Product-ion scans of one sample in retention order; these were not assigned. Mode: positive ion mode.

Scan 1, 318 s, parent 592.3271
Mz <- c(97.0633, 104.1067, 115.0739, 124.9973, 141.0140, 154.0473, 184.0726, 194.9645, 195.1026, 210.1227, 227.0368, 251.1147, 257.1634, 258.1080, 284.2870, 286.0173, 298.1049, 300.2082, 302.9038, 328.9061, 356.1566, 389.9913, 395.0104, 416.3357, 430.8719, 436.2007, 441.1450, 448.9279, 486.7479, 501.2578, 501.8987, 548.4027, 556.2969, 574.6335, 590.3038, 592.3336)
y <- c(123, 713, 99, 209, 94, 80, 1000, 99, 83, 110, 86, 129, 89, 91, 89, 94, 83, 86, 80, 94, 107, 107, 91, 182, 96, 86, 107, 86, 91, 96, 83, 86, 86, 99, 204, 608)

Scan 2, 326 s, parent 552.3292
Mz <- c(104.1076, 124.9993, 184.0728, 185.0763, 412.2118, 534.3194, 535.3208, 552.3308)
y <- c(333, 68, 1000, 87, 46, 170, 53, 754)

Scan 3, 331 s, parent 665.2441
Mz <- c(86.0959, 129.1009, 162.0879, 172.0735, 187.0895, 188.0674, 205.0967, 223.0892, 228.0858, 229.0990, 232.0920, 233.0939, 241.0949, 243.1142, 255.1093, 269.0910, 283.1082, 315.0983, 315.1327, 316.0938, 316.1341, 333.1095, 338.1228, 397.1430, 425.1392, 443.1499, 461.1528, 493.1748, 501.2173, 511.1860, 512.2076, 528.2069, 529.2050, 530.2161, 629.2290, 647.2355)
y <- c(121, 102, 134, 147, 125, 542, 203, 156, 114, 196, 123, 365, 118, 175, 112, 165, 130, 252, 632, 163, 137, 339, 108, 128, 133, 215, 204, 139, 168, 320, 196, 159, 1000, 339, 125, 133)

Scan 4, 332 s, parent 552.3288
Mz <- c(104.1074, 125.0012, 159.0288, 184.0719, 185.0780, 357.2795, 452.2461, 453.2499, 534.3331, 535.3187, 550.3071, 552.3317)
y <- c(421, 56, 73, 1000, 74, 78, 58, 40, 47, 98, 48, 759)

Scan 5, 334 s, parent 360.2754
Mz <- c(85.0274, 95.0860, 97.0634, 99.1108, 100.9917, 103.0377, 117.9966, 122.0572, 123.0389, 123.1172, 129.0816, 139.1054, 144.0975, 154.9413, 163.1505, 172.9536, 181.1555, 192.9492, 196.0870, 201.0881, 206.1677, 208.8656, 239.0781, 255.1234, 265.1510, 271.0206, 297.9985, 299.1243, 299.1855, 303.1322, 307.3205, 319.9501, 332.2195, 342.2623, 357.2278, 360.2758)
y <- c(487, 48, 59, 62, 48, 48, 52, 51, 49, 53, 51, 44, 41, 59, 80, 49, 58, 42, 44, 69, 51, 52, 52, 51, 38, 46, 45, 49, 41, 62, 53, 48, 42, 44, 44, 1000)

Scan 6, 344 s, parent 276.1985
Mz <- c(81.0664, 84.9592, 85.0289, 97.1070, 99.0787, 111.1141, 115.0743, 121.1004, 123.1156, 137.1268, 152.0555, 163.1468, 164.1494, 171.0733, 171.1176, 181.1600, 183.0524, 183.0856, 183.1596, 194.8821, 199.1659, 201.0443, 213.1352, 219.0580, 225.0728, 229.0521, 239.1141, 251.0711, 259.1741, 259.2309, 260.1738, 261.1832, 262.0282, 266.0310)
y <- c(139, 62, 58, 72, 80, 74, 145, 62, 64, 58, 70, 229, 149, 40, 70, 255, 108, 82, 92, 54, 56, 261, 76, 181, 72, 68, 70, 62, 1000, 74, 233, 56, 62, 74)

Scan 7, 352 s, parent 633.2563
Mz <- c(104.1069, 122.0590, 155.0978, 160.8755, 173.1299, 178.0647, 221.0842, 227.1143, 228.1159, 229.0999, 233.1445, 236.1067, 240.1294, 241.1289, 246.9692, 255.1158, 256.1682, 269.1411, 271.1427, 281.0350, 283.1121, 299.1069, 299.1375, 309.1272, 314.0104, 315.1278, 381.1118, 429.1647, 461.5080, 493.2761, 494.1734, 552.3217, 584.9550, 591.2185, 615.2465, 633.2538)
y <- c(92, 95, 135, 95, 111, 98, 90, 87, 100, 103, 90, 119, 150, 108, 103, 203, 127, 169, 137, 103, 166, 203, 467, 145, 90, 103, 106, 132, 100, 90, 103, 119, 108, 103, 119, 1000)

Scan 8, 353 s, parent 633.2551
Mz <- c(102.0664, 131.0765, 156.0943, 174.0910, 185.0775, 210.0810, 212.1304, 226.1059, 227.0862, 242.1231, 271.1422, 283.0987, 283.1613, 299.1399, 301.1219, 301.1596, 310.1318, 325.1331, 327.1335, 330.1161, 379.1734, 405.2223, 409.2417, 419.0872, 427.2055, 428.1628, 429.1581, 453.1824, 496.9909, 506.9853, 515.2303, 552.3203, 591.5544, 631.2477, 631.3296, 633.2521)
y <- c(108, 68, 75, 80, 85, 80, 63, 68, 75, 68, 131, 65, 75, 573, 100, 86, 63, 68, 90, 75, 80, 90, 83, 86, 71, 76, 91, 65, 66, 61, 88, 63, 63, 88, 98, 1000)

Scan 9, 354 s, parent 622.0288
Mz <- c(85.0249, 168.0062, 184.0742, 186.9647, 204.9741, 227.9239, 229.9236, 243.9347, 245.9416, 248.9173, 264.9849, 269.9372, 272.9319, 274.9294, 285.9476, 289.9411, 309.9483, 311.9425, 319.9583, 325.1149, 326.1169, 329.9523, 333.9473, 337.0979, 350.9355, 351.9708, 393.9630, 412.9918, 444.3644, 476.0032, 531.6395, 540.0046, 541.0107, 604.3063, 620.4048, 622.0287)
y <- c(30, 22, 21, 28, 39, 40, 54, 21, 36, 19, 18, 43, 34, 24, 40, 31, 25, 22, 19, 139, 20, 39, 36, 17, 19, 20, 20, 24, 34, 20, 19, 56, 18, 21, 73, 1000)

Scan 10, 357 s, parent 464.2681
Mz <- c(87.0662, 109.1045, 110.0721, 119.0812, 121.0831, 123.1152, 133.1028, 136.9319, 165.1644, 166.1653, 171.1040, 189.1658, 201.0754, 207.1726, 208.1737, 216.1094, 227.1053, 233.0991, 235.1576, 240.1666, 242.8668, 264.0167, 266.9517, 285.1845, 298.9036, 319.1046, 331.1555, 373.0172, 402.7133, 428.2377, 441.4296, 446.2056, 446.2575, 447.2187, 447.2656, 464.2660)
y <- c(109, 160, 115, 217, 112, 118, 109, 109, 623, 163, 137, 278, 144, 332, 252, 105, 99, 160, 128, 89, 93, 150, 128, 201, 102, 176, 109, 141, 182, 115, 121, 115, 866, 96, 172, 1000)

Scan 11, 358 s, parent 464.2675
Mz <- c(83.0843, 105.0736, 109.0999, 114.0990, 119.0872, 122.1055, 125.0942, 127.0356, 133.0984, 137.0961, 163.0741, 165.1617, 166.1677, 180.1819, 187.1499, 189.1644, 201.0969, 207.1703, 256.9644, 262.0208, 268.2627, 271.0234, 285.1932, 309.1729, 338.9258, 361.0245, 362.1719, 362.7419, 377.1429, 380.2232, 385.2177, 405.0348, 428.2364, 443.9110, 446.2563, 464.2660)
y <- c(132, 126, 106, 97, 187, 116, 97, 148, 90, 197, 116, 277, 103, 106, 87, 374, 113, 94, 100, 145, 100, 103, 506, 100, 129, 90, 90, 165, 110, 255, 148, 119, 142, 100, 1000, 661)

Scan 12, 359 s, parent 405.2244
Mz <- c(86.0959, 95.0868, 106.0699, 118.0916, 130.1082, 133.0993, 137.0992, 145.0331, 147.0802, 149.1301, 159.1158, 161.1274, 173.0944, 177.1645, 213.1688, 223.0653, 225.1106, 245.1515, 248.9661, 260.8428, 261.1473, 264.0428, 269.1920, 278.1214, 289.1701, 304.1115, 310.1854, 334.1772, 337.1226, 337.2103, 341.1705, 347.0937, 358.8087, 403.1756, 403.3353, 405.2233)
y <- c(98, 134, 93, 129, 88, 103, 107, 81, 69, 72, 148, 93, 100, 95, 86, 69, 72, 93, 76, 69, 95, 98, 79, 115, 100, 88, 84, 79, 74, 98, 91, 72, 112, 100, 74, 1000)

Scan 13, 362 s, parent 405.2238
Mz <- c(83.0847, 84.0810, 107.0252, 109.1014, 135.0442, 152.0680, 161.0961, 181.0853, 185.0815, 187.0748, 189.0489, 191.1356, 209.0825, 213.0906, 231.9188, 239.0541, 244.1168, 248.1040, 249.1194, 249.1475, 250.1470, 271.1826, 275.1150, 287.1389, 317.0827, 337.2024, 347.2242, 350.2413, 355.2320, 368.0887, 376.2121, 379.1197, 385.1567, 392.0978, 403.2139, 405.2279)
y <- c(60, 54, 62, 44, 135, 50, 85, 64, 58, 60, 50, 58, 54, 64, 62, 52, 65, 40, 69, 48, 46, 73, 71, 69, 102, 48, 44, 42, 87, 92, 69, 64, 46, 83, 177, 1000)

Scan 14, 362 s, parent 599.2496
Mz <- c(83.0209, 97.0632, 126.0228, 139.0715, 153.0289, 168.0686, 173.1255, 181.0563, 184.0726, 186.9899, 221.1167, 236.9473, 245.1866, 265.1439, 286.1271, 287.1423, 297.1255, 299.1413, 303.1335, 323.2789, 324.9605, 368.9131, 403.3273, 405.3531, 428.3047, 447.1750, 457.9696, 464.1772, 465.1760, 466.2220, 525.2256, 559.9380, 581.1722, 585.2305, 596.3372, 599.2519)
y <- c(172, 208, 145, 226, 163, 204, 240, 204, 507, 226, 199, 145, 158, 181, 181, 149, 425, 665, 362, 262, 186, 145, 158, 149, 154, 145, 177, 213, 213, 172, 163, 303, 244, 158, 344, 1000)

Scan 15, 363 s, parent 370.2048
Mz <- c(84.0840, 86.0059, 105.0662, 108.0883, 122.0303, 131.0151, 132.0110, 133.1058, 139.0404, 165.0901, 197.9541, 198.9094, 209.0459, 210.0490, 211.0642, 221.1335, 230.1998, 239.0903, 240.0948, 250.8060, 254.2207, 256.0074, 257.0041, 276.2354, 295.1741, 303.1112, 303.8164, 310.1853, 311.0205, 317.2071, 332.2326, 333.0750, 335.1881, 353.2398, 364.2331, 370.2049)
y <- c(145, 141, 141, 149, 122, 173, 153, 153, 153, 122, 110, 129, 216, 125, 129, 149, 125, 137, 114, 125, 137, 133, 192, 180, 161, 180, 153, 220, 133, 133, 157, 114, 110, 125, 133, 1000)

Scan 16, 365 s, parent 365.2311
Mz <- c(81.0324, 85.0286, 95.0470, 95.0869, 128.0616, 129.0550, 134.1037, 145.0991, 149.0510, 150.1022, 151.1132, 152.1152, 165.0921, 167.0604, 173.0932, 175.1508, 179.0671, 181.0868, 185.0771, 199.1126, 203.1111, 213.0352, 221.0896, 237.0845, 251.1209, 278.1692, 279.1414, 281.0399, 295.1668, 298.0670, 301.2116, 315.1860, 316.1826, 344.0897, 347.2179, 363.2556)
y <- c(447, 228, 241, 223, 165, 379, 170, 263, 223, 165, 1000, 196, 272, 165, 161, 205, 210, 513, 179, 478, 170, 196, 179, 192, 250, 165, 286, 201, 188, 174, 219, 183, 165, 165, 317, 174)

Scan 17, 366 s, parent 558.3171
Mz <- c(86.0961, 95.0857, 104.1060, 105.1103, 124.9969, 146.9802, 184.0740, 185.0710, 258.0483, 258.1116, 335.1861, 375.2520, 437.2043, 499.2436, 500.2458, 501.2525, 540.3008, 542.3218, 543.3228, 555.3071, 555.8073, 556.3096, 558.3184)
y <- c(144, 25, 520, 32, 32, 143, 556, 32, 22, 26, 24, 103, 35, 482, 205, 34, 26, 181, 29, 162, 123, 119, 1000)

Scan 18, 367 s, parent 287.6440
Mz <- c(104.1073, 112.9915, 118.9210, 120.9342, 124.9998, 133.0144, 134.9521, 136.9327, 137.1006, 151.0066, 154.9430, 162.9451, 163.0148, 167.0415, 180.9583, 181.0273, 184.0735, 192.1439, 195.1915, 196.9311, 198.9720, 199.1342, 200.9734, 210.9669, 216.9769, 220.1115, 234.9903, 240.0983, 252.1863, 253.0955, 270.1306, 279.1434, 280.1435, 284.1312)
y <- c(1000, 364, 283, 162, 452, 169, 147, 239, 147, 151, 136, 334, 143, 129, 147, 132, 897, 140, 140, 132, 210, 136, 140, 305, 129, 121, 129, 805, 188, 202, 228, 548, 136, 162)

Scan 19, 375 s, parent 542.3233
Mz <- c(85.0627, 104.1084, 136.1176, 144.0793, 161.1345, 170.0966, 171.1130, 184.0736, 188.9518, 191.1069, 207.1015, 210.1265, 220.9816, 262.2527, 270.1364, 270.9359, 283.0795, 298.2506, 343.1016, 355.4073, 370.2698, 388.2839, 406.2920, 407.3076, 440.0912, 456.2551, 481.2083, 486.2352, 504.2794, 507.4888, 513.7653, 521.3306, 522.2875, 523.2745, 524.2778, 540.3048)
y <- c(293, 317, 238, 207, 195, 195, 183, 1000, 207, 238, 238, 201, 189, 244, 293, 195, 207, 195, 207, 189, 195, 213, 378, 238, 323, 305, 213, 274, 219, 238, 201, 189, 567, 329, 207, 396)

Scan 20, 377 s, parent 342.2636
Mz <- c(83.0846, 85.0289, 119.0525, 126.9791, 135.0023, 139.0071, 141.0683, 143.0847, 144.1063, 146.0685, 156.1900, 159.1144, 181.1607, 183.0776, 187.1471, 200.1471, 201.1728, 205.8561, 211.0697, 219.1523, 226.9395, 230.1621, 231.1371, 238.1197, 267.1956, 267.7297, 269.0604, 269.1462, 280.9999, 283.1944, 285.2105, 293.2118, 326.2101, 331.2044, 340.1647, 342.2656)
y <- c(69, 589, 41, 81, 64, 48, 57, 100, 117, 64, 62, 43, 108, 40, 105, 64, 52, 24, 52, 50, 93, 46, 52, 156, 65, 69, 34, 57, 72, 302, 67, 34, 29, 27, 88, 1000)

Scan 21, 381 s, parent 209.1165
Mz <- c(76.9264, 95.0495, 117.0674, 121.0194, 137.0610, 149.0298, 209.1146)
y <- c(58, 77, 53, 60, 104, 79, 1000)

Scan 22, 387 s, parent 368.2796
Mz <- c(82.0720, 85.0285, 93.0707, 95.0874, 103.0376, 109.1000, 110.0683, 124.1087, 127.0723, 138.0633, 144.1063, 147.1187, 163.1146, 167.0391, 171.1386, 185.0470, 189.1588, 192.0171, 207.1775, 209.1749, 214.1642, 218.0840, 223.8416, 228.9605, 233.0305, 250.2639, 264.1546, 277.2243, 309.1835, 313.1698, 326.8604, 344.8650, 349.3143, 352.3515, 366.2642, 368.2803)
y <- c(19, 321, 20, 25, 18, 21, 18, 21, 56, 18, 36, 22, 20, 20, 23, 24, 44, 20, 27, 24, 19, 20, 18, 32, 23, 22, 17, 23, 36, 17, 18, 19, 25, 20, 29, 1000)

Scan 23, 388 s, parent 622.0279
Mz <- c(129.1065, 184.0694, 186.9693, 223.9329, 225.9342, 228.9074, 243.9434, 244.9312, 246.9241, 247.9310, 247.9654, 252.9292, 254.9316, 267.9379, 268.9920, 274.9402, 285.9490, 289.9419, 292.9265, 310.9351, 349.0103, 349.9597, 351.9607, 352.9447, 393.9630, 413.9757, 439.0125, 455.9507, 476.0011, 477.9866, 478.9722, 494.0039, 504.1617, 540.0125, 558.0150, 622.0275)
y <- c(21, 20, 22, 25, 46, 78, 23, 21, 23, 21, 20, 20, 36, 27, 26, 21, 41, 68, 23, 20, 21, 49, 63, 29, 36, 27, 28, 26, 68, 111, 23, 25, 21, 91, 32, 1000)

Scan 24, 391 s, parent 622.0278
Mz <- c(138.0609, 180.1049, 190.1737, 210.9192, 212.9176, 229.9211, 241.9439, 245.9363, 247.9331, 248.9179, 252.9302, 267.9371, 287.9479, 289.9397, 290.0059, 290.9279, 309.9463, 311.9510, 329.9596, 332.9453, 333.1376, 349.9616, 377.8622, 393.9841, 396.9599, 411.9763, 415.9813, 424.1784, 440.6887, 477.9857, 538.0070, 540.0019, 557.0948, 558.0218, 596.6368, 622.0275)
y <- c(19, 20, 21, 29, 23, 46, 20, 57, 38, 35, 31, 59, 54, 36, 19, 23, 21, 24, 20, 20, 20, 25, 19, 41, 29, 29, 38, 20, 21, 43, 19, 122, 21, 69, 19, 1000)

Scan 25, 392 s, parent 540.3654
Mz <- c(104.1063, 124.9978, 184.0731, 185.0753, 258.1101, 313.1482, 507.4976, 520.3498, 522.3412, 537.3354, 538.3309, 540.3672)
y <- c(363, 140, 1000, 82, 65, 41, 49, 61, 82, 47, 60, 858)

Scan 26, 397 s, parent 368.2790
Mz <- c(85.0290, 119.0859, 135.0786, 140.8902, 149.1336, 151.0401, 177.1731, 204.1389, 207.1711, 209.1197, 210.9642, 243.1177, 247.8154, 277.1917, 308.2890, 328.1448, 348.2974, 357.1683, 359.2916, 366.2296, 368.2831)
y <- c(286, 61, 63, 74, 78, 74, 72, 65, 80, 55, 65, 84, 53, 43, 59, 84, 161, 86, 90, 68, 1000)

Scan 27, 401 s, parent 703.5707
Mz <- c(86.0961, 100.9478, 110.0698, 120.0812, 124.9996, 146.0892, 171.0754, 181.0949, 183.9970, 184.0742, 211.1168, 225.1766, 231.0964, 243.1347, 253.9723, 288.1193, 298.2684, 417.1331, 591.3097, 703.5778)
y <- c(63, 45, 58, 45, 182, 59, 46, 42, 53, 1000, 54, 56, 45, 45, 44, 64, 67, 45, 45, 221)

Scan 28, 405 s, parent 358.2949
Mz <- c(75.1087, 82.9789, 85.0265, 92.0560, 97.1019, 98.9745, 130.0879, 132.0885, 140.9918, 158.0425, 159.1167, 166.0310, 169.1616, 169.1870, 175.1073, 177.1069, 179.0718, 184.9740, 185.0083, 197.1915, 199.0997, 216.0423, 227.1543, 230.0512, 230.9843, 240.1787, 252.0606, 256.0569, 294.2826, 299.2191, 309.8448, 338.8612, 341.2035, 341.2654, 342.2535, 358.2963)
y <- c(26, 34, 263, 21, 19, 25, 19, 58, 41, 18, 26, 18, 25, 24, 17, 23, 17, 24, 24, 99, 26, 28, 20, 24, 18, 18, 25, 22, 31, 94, 23, 22, 19, 27, 19, 1000)

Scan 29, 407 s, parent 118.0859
Mz <- c(76.9329, 118.0856)
y <- c(109, 1000)

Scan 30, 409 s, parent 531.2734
Mz <- c(119.0851, 120.0900, 133.0648, 263.1279, 411.1815, 531.2714)
y <- c(1000, 76, 87, 113, 41, 106)

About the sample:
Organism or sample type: Homo sapiens
Acquired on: maXis 4G
Preparation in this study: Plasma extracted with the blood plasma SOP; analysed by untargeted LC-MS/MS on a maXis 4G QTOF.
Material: blood plasma
Clinical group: healthy
Title: Nobel twin study blood plasma
